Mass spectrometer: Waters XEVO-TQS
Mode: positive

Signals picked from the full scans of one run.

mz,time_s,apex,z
360.434,368,1.5e7,-
359.474,368,1.5e7,-
100.192,368,1.4e7,-
361.395,368,1.3e7,-
359.730,368,1.2e7,-
359.602,368,1.1e7,-
359.922,368,1.1e7,-
360.114,368,1.0e7,-
360.242,368,1.0e7,-
359.858,368,9.6e6,-
360.370,368,9.5e6,-
279.498,368,9.4e6,-
361.907,368,7.7e6,-
362.867,368,7.6e6,-
73.805,368,7.6e6,-
361.523,368,7.0e6,-
279.946,368,6.8e6,-
361.971,368,5.9e6,-
56.129,368,5.8e6,-
279.690,368,5.5e6,-
252.284,368,5.5e6,-
251.643,368,5.0e6,-
299.220,368,4.2e6,-
361.331,370,1.6e7,-
345.195,370,1.1e7,-
361.459,370,7.6e6,-
342.442,370,6.5e6,-
56.193,370,5.2e6,-
116.138,372,5.0e7,-
116.202,372,4.8e7,-
115.818,372,4.5e7,-
116.010,372,4.5e7,-
116.266,372,4.3e7,-
115.882,372,4.3e7,-
116.074,372,4.1e7,-
115.946,372,3.9e7,-
115.754,372,3.6e7,-
115.690,372,3.6e7,-
115.626,372,2.8e7,-
327.074,374,9.2e7,-
327.010,374,8.9e7,-
326.946,374,8.9e7,-
327.138,374,8.2e7,-
326.882,374,8.2e7,-
326.754,374,8.0e7,-
326.818,374,7.7e7,-
327.202,374,7.3e7,-
327.266,374,6.6e7,-
326.690,374,6.5e7,-
326.562,374,6.1e7,-
326.626,374,6.1e7,-
327.330,374,6.0e7,-
328.931,374,5.9e7,-
328.995,374,5.8e7,-
329.059,374,5.3e7,-
328.803,374,5.0e7,-
328.867,374,5.0e7,-
329.123,374,4.9e7,-
329.187,374,4.6e7,-
329.251,374,4.6e7,-
326.498,374,4.4e7,-
328.739,374,4.2e7,-
327.394,374,4.2e7,-
328.611,374,4.1e7,-
328.675,374,4.0e7,-
329.315,374,3.7e7,-
328.547,374,3.4e7,-
329.379,374,2.4e7,-
657.448,376,1.1e8,-
657.512,376,1.0e8,-
657.576,376,9.2e7,-
611.800,376,8.7e7,-
657.640,376,7.8e7,-
657.704,376,6.9e7,-
657.768,376,5.1e7,-
655.783,376,5.0e7,-
357.041,376,2.1e7,-
623.004,376,2.1e7,-
357.105,376,2.0e7,-
558.084,378,1.0e8,-
699.830,378,9.6e7,-
834.529,378,9.6e7,-
701.751,378,9.4e7,-
834.593,378,8.7e7,-
492.331,378,8.2e7,-
623.452,378,6.3e7,-
534.780,378,5.5e7,-
623.324,378,4.7e7,-
623.644,378,4.6e7,-
623.516,378,4.5e7,-
623.388,378,4.3e7,-
623.132,378,4.0e7,-
623.900,378,4.0e7,-
623.260,378,3.8e7,-
623.772,378,3.8e7,-
623.068,378,3.6e7,-
623.196,378,3.5e7,-
622.940,378,3.1e7,-
278.922,382,1.7e7,-
145.085,384,4.6e7,-
